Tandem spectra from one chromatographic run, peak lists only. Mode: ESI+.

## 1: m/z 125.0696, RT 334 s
mz 84.958 intensity 18
mz 109.021 intensity 8
mz 125.069 intensity 100

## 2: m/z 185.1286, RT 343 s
mz 84.959 intensity 14
mz 86.094 intensity 48
mz 90.946 intensity 15
mz 112.110 intensity 13
mz 114.087 intensity 12
mz 115.956 intensity 13
mz 126.061 intensity 17
mz 135.081 intensity 12
mz 141.036 intensity 12
mz 152.064 intensity 15
mz 161.021 intensity 15
mz 162.006 intensity 13
mz 163.081 intensity 20
mz 166.118 intensity 13
mz 173.081 intensity 18
mz 175.094 intensity 18
mz 182.083 intensity 16
mz 185.125 intensity 100

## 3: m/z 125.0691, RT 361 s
mz 84.957 intensity 22
mz 115.963 intensity 14
mz 125.069 intensity 100

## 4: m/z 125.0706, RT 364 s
mz 115.961 intensity 23
mz 125.070 intensity 100

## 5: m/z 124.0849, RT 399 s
mz 84.959 intensity 13
mz 102.943 intensity 8
mz 105.043 intensity 5
mz 106.981 intensity 7
mz 124.084 intensity 100

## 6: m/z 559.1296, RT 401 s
mz 75.039 intensity 2
mz 181.056 intensity 2
mz 196.090 intensity 2
mz 203.052 intensity 3
mz 223.053 intensity 2
mz 225.041 intensity 5
mz 225.063 intensity 5
mz 226.040 intensity 2
mz 226.062 intensity 2
mz 227.034 intensity 5
mz 230.863 intensity 2
mz 284.020 intensity 2
mz 300.069 intensity 4
mz 301.050 intensity 4
mz 357.054 intensity 2
mz 357.073 intensity 4
mz 371.103 intensity 2
mz 559.130 intensity 100

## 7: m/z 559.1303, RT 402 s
mz 223.066 intensity 6
mz 224.063 intensity 5
mz 225.057 intensity 10
mz 226.063 intensity 2
mz 227.007 intensity 2
mz 228.035 intensity 3
mz 228.987 intensity 4
mz 260.120 intensity 2
mz 287.003 intensity 4
mz 299.053 intensity 2
mz 301.058 intensity 6
mz 303.095 intensity 2
mz 307.132 intensity 2
mz 355.067 intensity 3
mz 356.070 intensity 5
mz 357.074 intensity 7
mz 373.096 intensity 9
mz 559.128 intensity 100

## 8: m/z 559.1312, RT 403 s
mz 91.055 intensity 9
mz 171.141 intensity 8
mz 179.120 intensity 12
mz 211.007 intensity 10
mz 251.135 intensity 6
mz 257.987 intensity 8
mz 268.999 intensity 6
mz 287.009 intensity 7
mz 331.221 intensity 8
mz 361.214 intensity 8
mz 372.088 intensity 6
mz 373.100 intensity 14
mz 374.102 intensity 11
mz 439.982 intensity 6
mz 452.181 intensity 7
mz 509.987 intensity 6
mz 536.964 intensity 9
mz 559.126 intensity 100

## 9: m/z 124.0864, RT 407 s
mz 79.050 intensity 12
mz 81.070 intensity 8
mz 94.008 intensity 14
mz 106.073 intensity 12
mz 114.969 intensity 7
mz 124.084 intensity 100

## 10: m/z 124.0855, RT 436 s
mz 83.062 intensity 8
mz 106.068 intensity 13
mz 124.086 intensity 100

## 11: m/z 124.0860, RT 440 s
mz 97.060 intensity 6
mz 102.949 intensity 10
mz 115.964 intensity 7
mz 124.085 intensity 100

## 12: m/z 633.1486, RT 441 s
mz 91.055 intensity 2
mz 209.239 intensity 2
mz 223.066 intensity 2
mz 225.042 intensity 10
mz 226.036 intensity 2
mz 227.040 intensity 4
mz 267.996 intensity 2
mz 285.033 intensity 2
mz 285.999 intensity 3
mz 299.062 intensity 3
mz 355.071 intensity 6
mz 356.070 intensity 4
mz 357.044 intensity 2
mz 357.073 intensity 4
mz 371.099 intensity 3
mz 373.107 intensity 3
mz 447.127 intensity 2
mz 633.151 intensity 100

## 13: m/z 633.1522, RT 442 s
mz 209.008 intensity 2
mz 225.043 intensity 8
mz 281.054 intensity 2
mz 285.003 intensity 2
mz 286.009 intensity 3
mz 299.069 intensity 3
mz 355.071 intensity 2
mz 357.076 intensity 4
mz 361.031 intensity 3
mz 371.094 intensity 3
mz 372.103 intensity 3
mz 373.102 intensity 7
mz 374.099 intensity 3
mz 375.096 intensity 3
mz 376.080 intensity 2
mz 429.083 intensity 2
mz 431.096 intensity 2
mz 633.150 intensity 100

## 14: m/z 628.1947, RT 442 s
mz 167.055 intensity 17
mz 207.032 intensity 14
mz 223.063 intensity 66
mz 225.042 intensity 73
mz 226.050 intensity 22
mz 267.001 intensity 47
mz 268.975 intensity 18
mz 281.054 intensity 27
mz 285.012 intensity 20
mz 286.007 intensity 16
mz 297.083 intensity 37
mz 299.062 intensity 50
mz 355.067 intensity 60
mz 371.101 intensity 100
mz 372.105 intensity 53
mz 430.101 intensity 16
mz 445.129 intensity 15
mz 446.118 intensity 20

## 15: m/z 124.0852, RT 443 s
mz 96.043 intensity 10
mz 116.968 intensity 11
mz 124.084 intensity 100

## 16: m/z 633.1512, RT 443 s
mz 125.130 intensity 6
mz 163.909 intensity 7
mz 210.005 intensity 9
mz 266.999 intensity 11
mz 268.995 intensity 8
mz 285.015 intensity 10
mz 301.094 intensity 9
mz 309.180 intensity 10
mz 356.072 intensity 7
mz 358.075 intensity 9
mz 361.380 intensity 7
mz 371.100 intensity 8
mz 372.099 intensity 11
mz 373.107 intensity 8
mz 374.962 intensity 7
mz 431.087 intensity 8
mz 464.251 intensity 8
mz 633.154 intensity 100

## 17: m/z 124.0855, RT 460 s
mz 83.050 intensity 7
mz 115.969 intensity 9
mz 116.016 intensity 10
mz 124.085 intensity 100

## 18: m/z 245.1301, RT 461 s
mz 81.069 intensity 12
mz 120.080 intensity 10
mz 124.083 intensity 34
mz 128.109 intensity 10
mz 153.064 intensity 12
mz 154.065 intensity 13
mz 180.171 intensity 6
mz 181.098 intensity 18
mz 198.086 intensity 5
mz 210.886 intensity 9
mz 217.139 intensity 8
mz 226.174 intensity 27
mz 230.889 intensity 10
mz 245.127 intensity 100

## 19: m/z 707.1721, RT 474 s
mz 223.062 intensity 4
mz 224.060 intensity 4
mz 225.048 intensity 7
mz 227.039 intensity 4
mz 299.059 intensity 5
mz 355.070 intensity 4
mz 356.072 intensity 3
mz 357.061 intensity 5
mz 359.030 intensity 3
mz 361.025 intensity 3
mz 371.104 intensity 4
mz 372.098 intensity 4
mz 373.096 intensity 7
mz 429.091 intensity 4
mz 431.092 intensity 3
mz 446.119 intensity 5
mz 447.116 intensity 5
mz 707.171 intensity 100

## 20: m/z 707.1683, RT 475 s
mz 223.061 intensity 5
mz 224.061 intensity 3
mz 225.041 intensity 5
mz 227.032 intensity 3
mz 297.080 intensity 4
mz 298.083 intensity 3
mz 299.066 intensity 4
mz 300.062 intensity 4
mz 355.071 intensity 3
mz 356.079 intensity 5
mz 357.073 intensity 5
mz 371.106 intensity 4
mz 373.097 intensity 7
mz 431.085 intensity 4
mz 445.121 intensity 3
mz 446.121 intensity 3
mz 447.112 intensity 3
mz 707.169 intensity 100

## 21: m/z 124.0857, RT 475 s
mz 83.060 intensity 4
mz 124.086 intensity 100

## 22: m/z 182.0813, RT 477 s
mz 85.075 intensity 16
mz 91.054 intensity 13
mz 119.951 intensity 9
mz 123.087 intensity 37
mz 136.084 intensity 11
mz 138.069 intensity 14
mz 140.067 intensity 11
mz 140.106 intensity 8
mz 154.147 intensity 18
mz 156.065 intensity 8
mz 157.970 intensity 12
mz 163.088 intensity 9
mz 164.063 intensity 12
mz 177.954 intensity 7
mz 182.083 intensity 100

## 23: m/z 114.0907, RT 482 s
mz 92.943 intensity 8
mz 99.007 intensity 12
mz 114.089 intensity 100

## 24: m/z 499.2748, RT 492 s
mz 80.948 intensity 10
mz 90.973 intensity 12
mz 181.016 intensity 7
mz 233.147 intensity 9
mz 244.161 intensity 10
mz 245.008 intensity 7
mz 253.132 intensity 12
mz 269.037 intensity 10
mz 276.974 intensity 6
mz 335.050 intensity 6
mz 352.210 intensity 8
mz 391.304 intensity 9
mz 456.311 intensity 8
mz 467.168 intensity 7
mz 481.206 intensity 8
mz 481.243 intensity 8
mz 497.298 intensity 9
mz 499.272 intensity 100

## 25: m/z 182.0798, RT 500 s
mz 97.075 intensity 18
mz 98.068 intensity 6
mz 110.070 intensity 8
mz 112.095 intensity 10
mz 115.961 intensity 5
mz 127.122 intensity 6
mz 137.006 intensity 7
mz 138.071 intensity 16
mz 139.087 intensity 7
mz 140.072 intensity 7
mz 147.090 intensity 7
mz 152.081 intensity 7
mz 153.134 intensity 14
mz 153.148 intensity 12
mz 155.112 intensity 10
mz 163.073 intensity 8
mz 164.075 intensity 17
mz 182.078 intensity 100

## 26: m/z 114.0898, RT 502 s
mz 79.053 intensity 4
mz 92.946 intensity 6
mz 96.079 intensity 6
mz 108.015 intensity 7
mz 114.089 intensity 100

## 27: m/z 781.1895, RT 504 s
mz 167.054 intensity 5
mz 225.044 intensity 12
mz 226.043 intensity 8
mz 227.041 intensity 5
mz 285.011 intensity 12
mz 287.015 intensity 6
mz 297.078 intensity 5
mz 299.061 intensity 16
mz 300.059 intensity 7
mz 355.070 intensity 18
mz 356.073 intensity 8
mz 357.061 intensity 6
mz 359.031 intensity 9
mz 371.102 intensity 16
mz 372.102 intensity 11
mz 373.100 intensity 10
mz 431.083 intensity 5
mz 781.187 intensity 100

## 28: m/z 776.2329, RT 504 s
mz 167.054 intensity 26
mz 223.063 intensity 51
mz 225.041 intensity 44
mz 267.000 intensity 20
mz 281.051 intensity 22
mz 283.032 intensity 19
mz 285.009 intensity 72
mz 297.083 intensity 30
mz 299.062 intensity 100
mz 300.063 intensity 28
mz 355.070 intensity 87
mz 356.071 intensity 19
mz 359.026 intensity 26
mz 371.101 intensity 88
mz 372.102 intensity 51
mz 429.088 intensity 40
mz 445.125 intensity 46
mz 446.114 intensity 23

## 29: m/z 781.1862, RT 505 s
mz 225.043 intensity 14
mz 283.029 intensity 7
mz 285.011 intensity 12
mz 299.061 intensity 19
mz 300.063 intensity 9
mz 301.061 intensity 6
mz 355.073 intensity 14
mz 356.067 intensity 7
mz 361.028 intensity 7
mz 371.099 intensity 17
mz 372.105 intensity 15
mz 373.097 intensity 22
mz 374.105 intensity 10
mz 429.089 intensity 6
mz 431.085 intensity 7
mz 445.121 intensity 9
mz 447.118 intensity 7
mz 781.188 intensity 100

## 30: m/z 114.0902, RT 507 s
mz 79.053 intensity 10
mz 89.998 intensity 12
mz 91.000 intensity 9
mz 96.083 intensity 10
mz 109.011 intensity 9
mz 111.012 intensity 13
mz 114.089 intensity 100

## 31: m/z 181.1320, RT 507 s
mz 84.046 intensity 17
mz 96.080 intensity 12
mz 97.064 intensity 16
mz 134.095 intensity 19
mz 138.052 intensity 9
mz 140.067 intensity 12
mz 142.060 intensity 8
mz 153.135 intensity 15
mz 155.117 intensity 50
mz 164.059 intensity 17
mz 164.083 intensity 15
mz 181.135 intensity 100

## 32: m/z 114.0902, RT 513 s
mz 89.996 intensity 5
mz 90.998 intensity 6
mz 114.088 intensity 100

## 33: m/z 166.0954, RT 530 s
mz 83.068 intensity 13
mz 95.065 intensity 12
mz 120.072 intensity 26
mz 123.091 intensity 11
mz 124.086 intensity 87
mz 125.069 intensity 10
mz 125.094 intensity 12
mz 134.092 intensity 14
mz 139.070 intensity 12
mz 139.121 intensity 9
mz 147.091 intensity 26
mz 148.077 intensity 11
mz 149.106 intensity 5
mz 166.095 intensity 100

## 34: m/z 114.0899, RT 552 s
mz 89.993 intensity 7
mz 90.945 intensity 5
mz 96.080 intensity 12
mz 114.089 intensity 100

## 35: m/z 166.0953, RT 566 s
mz 96.069 intensity 22
mz 120.080 intensity 52
mz 122.082 intensity 75
mz 123.068 intensity 21
mz 123.091 intensity 17
mz 124.087 intensity 100
mz 125.071 intensity 32
mz 125.090 intensity 11
mz 132.058 intensity 22
mz 137.096 intensity 19
mz 139.123 intensity 44
mz 147.078 intensity 23
mz 147.094 intensity 35
mz 149.085 intensity 23
mz 149.111 intensity 17

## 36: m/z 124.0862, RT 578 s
mz 82.062 intensity 3
mz 124.086 intensity 100

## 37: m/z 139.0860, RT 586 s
mz 106.043 intensity 8
mz 121.044 intensity 4
mz 121.076 intensity 14
mz 128.963 intensity 10
mz 139.088 intensity 100

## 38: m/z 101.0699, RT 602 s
mz 76.931 intensity 6
mz 79.018 intensity 3
mz 79.998 intensity 7
mz 80.104 intensity 3
mz 84.994 intensity 3
mz 88.017 intensity 4
mz 89.001 intensity 22
mz 90.004 intensity 3
mz 90.998 intensity 3
mz 94.871 intensity 2
mz 94.942 intensity 4
mz 95.002 intensity 2
mz 97.006 intensity 4
mz 98.006 intensity 100
mz 99.005 intensity 10
mz 101.069 intensity 4

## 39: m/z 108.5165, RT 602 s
mz 77.999 intensity 9
mz 78.996 intensity 4
mz 86.006 intensity 5
mz 87.002 intensity 99
mz 88.004 intensity 18
mz 94.098 intensity 4
mz 95.008 intensity 14
mz 96.008 intensity 100
mz 97.007 intensity 42
mz 97.032 intensity 5
mz 97.106 intensity 4
mz 98.008 intensity 9
mz 99.010 intensity 11
mz 99.948 intensity 7
mz 101.010 intensity 4
mz 105.012 intensity 6
mz 106.015 intensity 22
mz 107.014 intensity 8

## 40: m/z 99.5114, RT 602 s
mz 74.935 intensity 4
mz 78.998 intensity 4
mz 87.004 intensity 10
mz 88.004 intensity 32
mz 89.003 intensity 3
mz 92.949 intensity 3
mz 96.007 intensity 8
mz 97.008 intensity 100
mz 98.007 intensity 17

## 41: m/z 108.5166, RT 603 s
mz 77.997 intensity 2
mz 86.006 intensity 8
mz 87.003 intensity 100
mz 90.945 intensity 2
mz 95.010 intensity 7
mz 96.008 intensity 100
mz 97.010 intensity 9
mz 98.012 intensity 8
mz 105.013 intensity 17

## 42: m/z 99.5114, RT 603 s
mz 77.998 intensity 6
mz 78.998 intensity 3
mz 79.993 intensity 3
mz 83.993 intensity 3
mz 87.004 intensity 52
mz 88.003 intensity 29
mz 88.021 intensity 6
mz 89.002 intensity 8
mz 90.947 intensity 5
mz 96.009 intensity 48
mz 97.008 intensity 100
mz 97.036 intensity 3
mz 98.006 intensity 21

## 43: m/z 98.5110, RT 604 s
mz 77.998 intensity 5
mz 87.003 intensity 100
mz 88.005 intensity 7
mz 90.948 intensity 3
mz 95.009 intensity 4
mz 96.008 intensity 83
mz 97.009 intensity 11

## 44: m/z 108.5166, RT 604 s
mz 77.997 intensity 7
mz 86.005 intensity 8
mz 87.003 intensity 100
mz 88.005 intensity 3
mz 95.011 intensity 9
mz 96.008 intensity 82
mz 98.013 intensity 3
mz 99.948 intensity 3
mz 105.015 intensity 13

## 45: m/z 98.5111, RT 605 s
mz 77.997 intensity 6
mz 86.006 intensity 3
mz 87.003 intensity 100
mz 88.003 intensity 3
mz 90.946 intensity 3
mz 96.008 intensity 81
mz 97.008 intensity 8

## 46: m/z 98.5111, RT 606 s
mz 77.998 intensity 7
mz 86.005 intensity 3
mz 87.003 intensity 97
mz 88.003 intensity 2
mz 90.947 intensity 3
mz 95.012 intensity 6
mz 96.008 intensity 100
mz 97.008 intensity 6

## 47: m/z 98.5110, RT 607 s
mz 77.998 intensity 6
mz 86.005 intensity 3
mz 87.003 intensity 86
mz 88.005 intensity 2
mz 90.946 intensity 5
mz 95.011 intensity 6
mz 96.008 intensity 100
mz 97.009 intensity 3

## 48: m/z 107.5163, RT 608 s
mz 77.001 intensity 11
mz 77.996 intensity 22
mz 85.971 intensity 8
mz 86.006 intensity 75
mz 86.046 intensity 6
mz 87.004 intensity 74
mz 88.928 intensity 15
mz 89.934 intensity 15
mz 93.017 intensity 18
mz 95.011 intensity 100
mz 95.067 intensity 11
mz 96.008 intensity 33
mz 96.951 intensity 7
mz 105.014 intensity 12

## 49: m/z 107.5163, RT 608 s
mz 77.001 intensity 11
mz 81.996 intensity 10
mz 86.005 intensity 70
mz 87.003 intensity 49
mz 88.931 intensity 9
mz 95.010 intensity 100
mz 96.003 intensity 7
mz 99.949 intensity 6
mz 105.017 intensity 7
mz 105.931 intensity 4

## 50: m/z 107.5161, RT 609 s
mz 77.999 intensity 6
mz 78.997 intensity 8
mz 81.014 intensity 7
mz 86.006 intensity 100
mz 87.003 intensity 45
mz 88.929 intensity 4
mz 88.949 intensity 11
mz 93.020 intensity 19
mz 95.010 intensity 93
mz 96.008 intensity 15
mz 106.011 intensity 8

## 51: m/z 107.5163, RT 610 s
mz 76.997 intensity 10
mz 77.995 intensity 14
mz 84.012 intensity 13
mz 86.004 intensity 87
mz 87.002 intensity 71
mz 88.930 intensity 9
mz 89.989 intensity 5
mz 90.947 intensity 12
mz 93.016 intensity 12
mz 95.011 intensity 100
mz 96.010 intensity 12
mz 99.948 intensity 7

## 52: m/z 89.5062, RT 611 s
mz 77.997 intensity 8
mz 86.007 intensity 4
mz 87.003 intensity 100

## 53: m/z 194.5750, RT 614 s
mz 98.059 intensity 47
mz 112.960 intensity 36
mz 115.082 intensity 35
mz 124.110 intensity 59
mz 125.961 intensity 74
mz 131.968 intensity 32
mz 142.971 intensity 37
mz 143.966 intensity 32
mz 151.051 intensity 41
mz 154.069 intensity 65
mz 167.080 intensity 42
mz 167.980 intensity 34
mz 168.031 intensity 29
mz 169.001 intensity 58
mz 169.133 intensity 100
mz 171.054 intensity 29
mz 181.128 intensity 41
mz 183.064 intensity 52

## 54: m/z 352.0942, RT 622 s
mz 89.055 intensity 10
mz 125.070 intensity 8
mz 160.966 intensity 9
mz 177.094 intensity 9
mz 191.969 intensity 10
mz 224.996 intensity 11
mz 232.015 intensity 9
mz 253.993 intensity 8
mz 267.088 intensity 8
mz 272.000 intensity 8
mz 281.051 intensity 13
mz 283.043 intensity 19
mz 285.096 intensity 9
mz 288.028 intensity 10
mz 289.049 intensity 9
mz 329.079 intensity 100
mz 331.099 intensity 18
mz 350.033 intensity 10

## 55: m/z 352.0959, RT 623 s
mz 124.077 intensity 12
mz 132.958 intensity 13
mz 140.147 intensity 12
mz 173.001 intensity 13
mz 182.951 intensity 12
mz 211.142 intensity 26
mz 223.972 intensity 11
mz 238.059 intensity 11
mz 253.996 intensity 23
mz 269.039 intensity 13
mz 272.009 intensity 14
mz 283.075 intensity 16
mz 285.086 intensity 14
mz 300.120 intensity 18
mz 311.060 intensity 13
mz 325.092 intensity 15
mz 329.078 intensity 100
mz 332.073 intensity 17

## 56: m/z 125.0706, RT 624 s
mz 83.045 intensity 7
mz 84.962 intensity 6
mz 89.936 intensity 7
mz 106.933 intensity 7
mz 113.016 intensity 15
mz 125.071 intensity 100

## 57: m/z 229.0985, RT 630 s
mz 105.933 intensity 11
mz 123.944 intensity 9
mz 125.069 intensity 15
mz 128.951 intensity 46
mz 132.956 intensity 10
mz 136.949 intensity 12
mz 141.097 intensity 9
mz 146.923 intensity 9
mz 146.958 intensity 11
mz 154.958 intensity 7
mz 155.163 intensity 7
mz 159.964 intensity 8
mz 163.936 intensity 37
mz 181.098 intensity 42
mz 181.951 intensity 100
mz 186.955 intensity 39
mz 199.974 intensity 7
mz 204.965 intensity 37

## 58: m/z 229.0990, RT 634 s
mz 105.929 intensity 18
mz 125.062 intensity 18
mz 128.952 intensity 14
mz 136.956 intensity 16
mz 141.958 intensity 13
mz 145.929 intensity 21
mz 146.959 intensity 27
mz 161.012 intensity 13
mz 163.941 intensity 19
mz 181.096 intensity 87
mz 181.948 intensity 32
mz 182.103 intensity 16
mz 186.959 intensity 100
mz 188.019 intensity 20
mz 188.957 intensity 18
mz 204.962 intensity 43
mz 204.977 intensity 49
mz 211.112 intensity 22

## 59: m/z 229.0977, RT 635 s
mz 89.941 intensity 10
mz 105.932 intensity 11
mz 113.962 intensity 10
mz 128.949 intensity 29
mz 135.947 intensity 15
mz 136.953 intensity 20
mz 143.000 intensity 11
mz 146.961 intensity 38
mz 147.136 intensity 13
mz 153.953 intensity 12
mz 163.941 intensity 37
mz 163.966 intensity 10
mz 164.968 intensity 10
mz 181.096 intensity 22
mz 181.950 intensity 100
mz 186.953 intensity 36
mz 199.010 intensity 11
mz 204.966 intensity 62

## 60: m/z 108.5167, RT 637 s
mz 81.068 intensity 11
mz 82.065 intensity 7
mz 86.004 intensity 5
mz 87.004 intensity 100
mz 95.012 intensity 7
mz 96.008 intensity 79
mz 99.948 intensity 10
mz 105.013 intensity 17

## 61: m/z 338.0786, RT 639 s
mz 86.094 intensity 12
mz 109.065 intensity 14
mz 115.943 intensity 14
mz 140.066 intensity 14
mz 179.115 intensity 12
mz 197.124 intensity 16
mz 211.154 intensity 21
mz 223.075 intensity 15
mz 227.007 intensity 11
mz 269.065 intensity 17
mz 285.106 intensity 12
mz 291.085 intensity 11
mz 315.025 intensity 16
mz 315.064 intensity 57
mz 316.062 intensity 16
mz 317.909 intensity 12
mz 331.119 intensity 100
mz 332.118 intensity 28

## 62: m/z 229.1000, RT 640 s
mz 84.963 intensity 11
mz 90.901 intensity 10
mz 105.934 intensity 38
mz 118.942 intensity 20
mz 124.953 intensity 11
mz 145.930 intensity 24
mz 146.959 intensity 20
mz 163.936 intensity 21
mz 181.098 intensity 100
mz 181.950 intensity 58
mz 181.983 intensity 13
mz 182.095 intensity 9
mz 186.925 intensity 11
mz 186.958 intensity 18
mz 187.964 intensity 15
mz 203.022 intensity 11
mz 204.967 intensity 50
mz 206.958 intensity 11

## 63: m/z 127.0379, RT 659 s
mz 82.066 intensity 6
mz 84.084 intensity 10
mz 84.955 intensity 13
mz 97.072 intensity 7
mz 99.094 intensity 8
mz 102.943 intensity 5
mz 109.024 intensity 7
mz 117.023 intensity 9
mz 127.036 intensity 100

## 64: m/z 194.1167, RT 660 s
mz 84.957 intensity 12
mz 98.059 intensity 21
mz 100.070 intensity 8
mz 121.073 intensity 16
mz 125.984 intensity 9
mz 127.085 intensity 10
mz 133.074 intensity 9
mz 133.982 intensity 10
mz 135.041 intensity 16
mz 136.045 intensity 11
mz 136.099 intensity 9
mz 147.093 intensity 14
mz 148.975 intensity 9
mz 152.075 intensity 15
mz 161.067 intensity 12
mz 165.106 intensity 9
mz 170.968 intensity 10
mz 194.114 intensity 100

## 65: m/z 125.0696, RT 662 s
mz 80.058 intensity 6
mz 84.959 intensity 24
mz 97.002 intensity 9
mz 102.945 intensity 5
mz 107.056 intensity 6
mz 108.047 intensity 7
mz 108.958 intensity 8
mz 115.944 intensity 5
mz 119.011 intensity 12
mz 125.069 intensity 100

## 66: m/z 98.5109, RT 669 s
mz 77.995 intensity 20
mz 86.004 intensity 9
mz 87.004 intensity 56
mz 96.006 intensity 100

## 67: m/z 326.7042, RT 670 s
mz 75.042 intensity 13
mz 84.044 intensity 31
mz 130.048 intensity 24
mz 147.071 intensity 22
mz 152.105 intensity 14
mz 169.131 intensity 46
mz 185.167 intensity 37
mz 197.123 intensity 20
mz 205.961 intensity 23
mz 211.140 intensity 13
mz 227.095 intensity 23
mz 229.085 intensity 17
mz 244.126 intensity 100
mz 250.008 intensity 15
mz 267.079 intensity 17
mz 305.041 intensity 22
mz 310.197 intensity 23
mz 311.220 intensity 14

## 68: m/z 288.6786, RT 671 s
mz 86.093 intensity 28
mz 93.033 intensity 10
mz 99.088 intensity 6
mz 110.069 intensity 88
mz 111.064 intensity 8
mz 112.078 intensity 9
mz 116.070 intensity 100
mz 117.072 intensity 10
mz 138.079 intensity 7
mz 141.996 intensity 7
mz 155.086 intensity 9
mz 178.130 intensity 21
mz 183.149 intensity 14
mz 215.022 intensity 7
mz 223.154 intensity 25
mz 251.148 intensity 39
mz 252.152 intensity 10
mz 287.069 intensity 7

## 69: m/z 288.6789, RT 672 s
mz 110.069 intensity 76
mz 111.072 intensity 10
mz 111.086 intensity 10
mz 116.068 intensity 100
mz 149.013 intensity 13
mz 161.113 intensity 10
mz 162.069 intensity 13
mz 171.010 intensity 14
mz 179.019 intensity 11
mz 182.155 intensity 11
mz 183.147 intensity 12
mz 205.025 intensity 10
mz 206.093 intensity 10
mz 207.135 intensity 21
mz 223.158 intensity 25
mz 245.804 intensity 14
mz 251.148 intensity 60
mz 264.080 intensity 14

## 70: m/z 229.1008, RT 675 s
mz 74.951 intensity 10
mz 105.057 intensity 11
mz 126.059 intensity 14
mz 128.949 intensity 9
mz 133.966 intensity 13
mz 136.953 intensity 12
mz 141.102 intensity 9
mz 153.952 intensity 12
mz 163.941 intensity 15
mz 181.071 intensity 11
mz 181.097 intensity 100
mz 182.938 intensity 16
mz 186.956 intensity 13
mz 187.125 intensity 10
mz 204.969 intensity 12
mz 205.116 intensity 12
mz 219.081 intensity 10
mz 229.097 intensity 11

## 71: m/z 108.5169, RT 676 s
mz 87.004 intensity 100
mz 96.008 intensity 77
mz 96.974 intensity 9
mz 99.038 intensity 15
mz 99.947 intensity 16

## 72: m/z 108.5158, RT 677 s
mz 77.996 intensity 80
mz 86.107 intensity 22
mz 87.003 intensity 58
mz 89.936 intensity 21
mz 95.010 intensity 26
mz 96.009 intensity 100
mz 99.010 intensity 28

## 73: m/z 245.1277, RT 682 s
mz 88.075 intensity 37
mz 91.040 intensity 44
mz 102.092 intensity 52
mz 104.069 intensity 27
mz 106.084 intensity 60
mz 120.087 intensity 69
mz 121.084 intensity 35
mz 131.059 intensity 44
mz 140.991 intensity 60
mz 151.979 intensity 33
mz 153.072 intensity 75
mz 154.071 intensity 100
mz 167.084 intensity 54
mz 172.114 intensity 35
mz 197.123 intensity 31
mz 219.155 intensity 71
mz 229.090 intensity 44
mz 229.238 intensity 38

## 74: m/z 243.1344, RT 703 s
mz 98.055 intensity 9
mz 114.034 intensity 9
mz 120.078 intensity 17
mz 143.070 intensity 12
mz 154.068 intensity 22
mz 156.140 intensity 12
mz 181.092 intensity 14
mz 192.071 intensity 14
mz 202.219 intensity 12
mz 202.942 intensity 8
mz 223.985 intensity 9
mz 225.126 intensity 13
mz 226.173 intensity 19
mz 243.136 intensity 100

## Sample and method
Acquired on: maXis 4G
Study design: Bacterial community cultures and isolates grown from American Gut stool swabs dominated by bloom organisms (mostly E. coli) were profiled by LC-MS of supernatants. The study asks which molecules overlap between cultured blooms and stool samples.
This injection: run type: blank
Study: AMG Bloom Attack
